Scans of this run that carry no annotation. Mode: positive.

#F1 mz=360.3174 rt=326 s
85.0700 [4] / 105.0412 [100] / 106.0449 [10] / 122.0693 [18] / 256.2491 [6] / 360.3166 [31]

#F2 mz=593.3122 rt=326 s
210.1306 [17] / 414.3325 [12] / 477.2293 [7] / 478.2430 [7] / 500.4033 [33] / 501.4072 [12] / 523.2645 [9] / 532.2410 [8] / 533.2548 [40] / 533.7670 [5] / 534.2526 [29] / 549.2653 [6] / 550.2511 [15] / 551.2624 [40] / 552.2645 [17] / 553.2719 [8] / 563.3060 [5] / 575.3023 [4] / 593.3124 [100]

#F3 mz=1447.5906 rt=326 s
123.0905 [18] / 124.0939 [3] / 154.0649 [24] / 183.1158 [4] / 231.0850 [4] / 245.1006 [7] / 299.1521 [20] / 300.1541 [7] / 320.1398 [13] / 321.1441 [4] / 331.1824 [3] / 345.1645 [5] / 399.2090 [10] / 416.2028 [29] / 417.2082 [8] / 431.2410 [4] / 470.2499 [100] / 471.2540 [23] / 472.2600 [4] / 488.2591 [14] / 489.2634 [4] / 502.2784 [13] / 503.2855 [9] / 520.2764 [7] / 694.2966 [3] / 845.3128 [3] / 914.2877 [7] / 915.2873 [3] / 946.3159 [10] / 947.3108 [5] / 1388.5560 [3] / 1415.5807 [6] / 1416.5604 [7] / 1417.5579 [6] / 1447.5940 [17]

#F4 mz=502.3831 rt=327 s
95.0557 [4] / 100.0838 [4] / 105.0412 [14] / 121.0390 [6] / 285.1961 [9] / 299.1929 [3] / 302.2351 [7] / 414.3271 [5] / 448.3445 [4] / 449.3584 [4] / 465.3442 [7] / 466.3629 [17] / 467.3528 [3] / 500.4059 [14] / 502.3836 [100]

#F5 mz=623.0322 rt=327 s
269.9236 [5] / 287.9360 [4] / 289.9308 [7] / 290.9149 [5] / 291.9268 [4] / 311.9367 [4] / 329.9488 [4] / 331.9446 [11] / 333.9399 [4] / 351.9514 [8] / 353.9468 [5] / 373.9564 [4] / 393.9640 [19] / 395.9612 [4] / 413.9707 [12] / 415.9655 [12] / 455.9824 [18] / 457.9773 [5] / 475.9893 [20] / 477.9854 [34] / 478.9836 [4] / 540.0039 [86] / 541.0071 [9] / 558.0155 [30] / 559.0193 [4] / 623.0313 [100]

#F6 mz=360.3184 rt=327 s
103.0269 [4] / 105.0412 [100] / 106.0437 [3] / 122.0712 [19] / 360.3170 [25]

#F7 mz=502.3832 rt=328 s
100.0823 [3] / 105.0413 [5] / 121.0385 [4] / 285.1954 [7] / 285.7037 [2] / 299.1941 [3] / 299.7117 [2] / 302.2384 [2] / 414.3223 [2] / 428.3458 [2] / 448.3411 [5] / 465.3440 [3] / 466.3589 [28] / 467.3691 [10] / 477.3470 [3] / 499.3896 [2] / 500.4097 [8] / 502.3843 [100]

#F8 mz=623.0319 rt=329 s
269.9234 [4] / 287.9348 [4] / 289.9313 [6] / 290.9137 [4] / 291.9275 [4] / 329.9468 [4] / 331.9442 [12] / 333.9402 [4] / 351.9504 [8] / 353.9468 [4] / 373.9558 [4] / 393.9640 [23] / 395.9590 [4] / 413.9710 [13] / 415.9662 [12] / 455.9826 [17] / 457.9757 [6] / 475.9900 [21] / 477.9862 [34] / 540.0040 [91] / 541.0038 [9] / 558.0152 [30] / 559.0173 [4] / 623.0316 [100]

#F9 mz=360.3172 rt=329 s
95.0567 [3] / 105.0413 [100] / 106.0439 [6] / 122.0696 [15] / 360.3177 [31]

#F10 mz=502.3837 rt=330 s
100.0833 [13] / 105.0404 [10] / 164.0831 [5] / 285.1977 [18] / 299.1951 [7] / 302.2371 [9] / 414.3284 [9] / 428.3410 [5] / 448.3384 [10] / 449.3454 [5] / 463.3489 [5] / 465.3411 [8] / 466.3626 [76] / 467.3674 [21] / 468.3709 [6] / 500.4084 [10] / 502.3828 [100]

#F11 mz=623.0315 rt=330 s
269.9236 [4] / 287.9352 [4] / 289.9308 [6] / 290.9138 [5] / 291.9271 [4] / 331.9434 [13] / 351.9504 [8] / 353.9461 [5] / 393.9632 [22] / 395.9598 [4] / 413.9700 [16] / 415.9661 [12] / 455.9828 [17] / 457.9779 [7] / 475.9898 [23] / 477.9849 [38] / 478.9851 [4] / 540.0037 [94] / 541.0071 [10] / 558.0145 [33] / 623.0312 [100]

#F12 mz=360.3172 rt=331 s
71.0542 [5] / 95.0548 [5] / 105.0409 [100] / 106.0439 [8] / 122.0702 [22] / 256.2521 [7] / 360.3162 [22]

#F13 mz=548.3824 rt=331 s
105.0432 [3] / 109.0723 [5] / 164.0845 [4] / 370.2394 [4] / 371.2370 [3] / 406.2194 [5] / 426.3275 [37] / 427.3345 [11] / 512.4047 [100] / 513.4071 [34] / 514.3787 [5] / 514.4179 [6] / 546.4824 [7]

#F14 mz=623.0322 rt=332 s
125.9653 [4] / 269.9229 [4] / 287.9349 [4] / 289.9312 [6] / 290.9152 [4] / 291.9271 [4] / 331.9447 [11] / 333.9406 [4] / 351.9503 [8] / 353.9470 [5] / 373.9563 [4] / 393.9636 [21] / 395.9599 [5] / 413.9699 [15] / 415.9659 [13] / 455.9820 [18] / 457.9798 [6] / 475.9898 [20] / 477.9854 [34] / 478.9847 [4] / 540.0038 [92] / 541.0067 [10] / 558.0147 [30] / 623.0319 [100]

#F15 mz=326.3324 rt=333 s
71.0526 [2] / 88.0425 [3] / 144.1154 [2] / 158.1315 [2] / 172.1495 [1] / 256.2493 [43] / 257.2533 [4] / 285.2626 [2] / 326.3318 [100]

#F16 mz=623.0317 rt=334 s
269.9245 [4] / 287.9339 [4] / 289.9306 [6] / 290.9153 [5] / 291.9273 [4] / 331.9436 [11] / 351.9507 [8] / 353.9460 [5] / 393.9640 [20] / 395.9588 [4] / 413.9702 [15] / 415.9662 [13] / 455.9822 [18] / 457.9780 [6] / 475.9894 [21] / 477.9852 [34] / 478.9841 [4] / 540.0042 [90] / 541.0067 [10] / 558.0154 [30] / 559.0172 [4] / 623.0315 [100]

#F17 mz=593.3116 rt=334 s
210.1299 [3] / 299.0456 [2] / 355.0607 [2] / 434.2420 [1] / 460.2238 [2] / 461.2316 [5] / 462.2328 [2] / 463.2065 [2] / 477.2563 [3] / 478.2345 [1] / 495.2739 [2] / 523.2676 [3] / 524.2706 [1] / 533.2525 [27] / 534.2579 [11] / 535.2605 [1] / 550.2524 [2] / 551.2639 [41] / 552.2676 [18] / 553.2692 [4] / 575.3026 [27] / 576.3049 [11] / 577.3054 [3] / 591.2813 [2] / 593.3105 [100]

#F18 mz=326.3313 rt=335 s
102.0615 [4] / 172.1503 [2] / 256.2490 [46] / 257.2516 [6] / 284.2819 [3] / 326.3310 [100]

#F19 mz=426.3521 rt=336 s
102.0622 [5] / 162.0905 [9] / 352.3158 [3] / 366.3288 [100] / 367.3307 [23] / 368.3352 [3] / 394.3248 [39] / 395.3297 [10] / 426.3513 [4]

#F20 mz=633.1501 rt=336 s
73.0135 [2] / 91.0254 [1] / 149.0210 [2] / 167.0341 [1] / 209.0143 [1] / 223.0467 [6] / 224.0478 [3] / 225.0423 [3] / 226.0270 [1] / 227.0206 [1] / 266.9849 [3] / 281.0395 [2] / 283.0395 [1] / 284.9985 [3] / 285.9991 [2] / 286.9955 [4] / 299.0512 [3] / 300.0507 [3] / 301.0494 [5] / 343.9987 [1] / 355.0622 [9] / 356.0629 [6] / 357.0584 [16] / 358.0579 [3] / 359.0202 [2] / 359.0584 [1] / 361.0203 [3] / 362.0169 [1] / 371.0938 [2] / 372.0924 [2] / 373.0915 [2] / 374.0933 [1] / 375.0721 [1] / 429.0838 [1] / 431.0789 [2] / 633.1493 [100]

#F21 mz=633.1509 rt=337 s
73.0138 [1] / 91.0270 [2] / 167.0343 [2] / 223.0475 [7] / 224.0480 [3] / 225.0409 [5] / 226.0264 [2] / 226.0483 [1] / 227.0247 [3] / 266.9870 [1] / 268.9786 [1] / 282.0398 [2] / 283.0344 [1] / 284.9991 [3] / 285.9969 [3] / 286.9967 [3] / 299.0521 [5] / 300.0499 [3] / 301.0457 [3] / 302.0491 [1] / 341.0099 [1] / 343.0042 [2] / 355.0613 [8] / 356.0628 [6] / 357.0595 [15] / 358.0612 [4] / 359.0212 [2] / 359.0524 [2] / 360.0214 [2] / 361.0191 [5] / 371.0932 [3] / 372.0969 [2] / 373.0909 [2] / 430.0774 [1] / 431.0831 [3] / 633.1509 [100]

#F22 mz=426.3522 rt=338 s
102.0615 [7] / 162.0892 [9] / 366.3282 [100] / 367.3327 [34] / 368.3333 [5] / 394.3237 [45] / 395.3289 [10]

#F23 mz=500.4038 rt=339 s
414.3277 [66] / 415.3303 [22] / 416.3350 [3] / 500.4034 [100]

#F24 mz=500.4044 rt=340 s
414.3279 [74] / 415.3312 [22] / 416.3326 [4] / 500.4034 [100]

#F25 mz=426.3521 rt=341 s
102.0625 [3] / 162.0897 [11] / 366.3286 [100] / 367.3309 [23] / 394.3236 [31] / 395.3273 [6]

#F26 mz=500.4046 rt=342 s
414.3282 [72] / 415.3307 [23] / 416.3358 [3] / 500.4042 [100]

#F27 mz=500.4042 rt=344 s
414.3277 [73] / 415.3308 [23] / 416.3358 [3] / 466.3615 [2] / 500.4043 [100]

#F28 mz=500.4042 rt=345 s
414.3280 [75] / 415.3317 [24] / 416.3373 [4] / 466.3589 [11] / 467.3637 [2] / 468.3742 [4] / 500.4041 [100]

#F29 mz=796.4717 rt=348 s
100.0825 [28] / 116.0435 [22] / 121.0372 [6] / 128.0815 [14] / 156.0792 [51] / 157.0808 [8] / 168.0231 [4] / 182.0982 [10] / 183.1037 [6] / 201.1074 [4] / 213.1430 [17] / 243.1547 [12] / 292.1647 [6] / 370.2021 [10] / 390.2359 [5] / 469.2481 [7] / 554.3072 [10] / 555.3090 [6] / 584.3158 [6] / 611.8317 [4] / 669.3760 [26] / 669.8737 [7] / 670.3766 [13] / 673.3032 [10] / 674.3031 [5] / 683.4415 [4] / 690.8970 [5] / 711.4226 [9] / 712.4136 [8] / 732.9205 [10] / 733.4221 [10] / 734.4072 [4] / 753.9432 [4] / 793.4880 [14] / 794.4890 [9] / 796.4695 [100]

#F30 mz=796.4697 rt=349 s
100.0829 [20] / 102.0275 [5] / 116.0429 [26] / 121.0367 [8] / 128.0804 [21] / 156.0791 [40] / 157.0790 [5] / 168.0253 [7] / 182.0976 [11] / 213.1425 [24] / 243.1528 [8] / 263.1234 [4] / 264.1143 [5] / 292.1614 [3] / 346.1900 [4] / 370.2081 [8] / 390.2298 [5] / 407.2330 [5] / 413.2635 [5] / 469.2502 [4] / 534.3329 [4] / 554.3090 [9] / 584.3137 [6] / 669.3668 [35] / 670.3808 [8] / 673.2983 [12] / 674.3126 [4] / 681.4091 [4] / 711.4208 [11] / 732.9191 [9] / 733.9148 [7] / 753.9333 [4] / 754.4435 [4] / 793.4857 [23] / 794.4937 [10] / 796.4716 [100]

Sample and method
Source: Moorena bouillonii
MS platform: impact HD
Sample: setting: Guam; shrimp association: shrimp; extract: dichloromethane-methanol (2:1); latitude and longitude as deposited: 13.45 N, 144.66 E; material: cyanobacterial biomass
Data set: Moorena bouillonii extracts
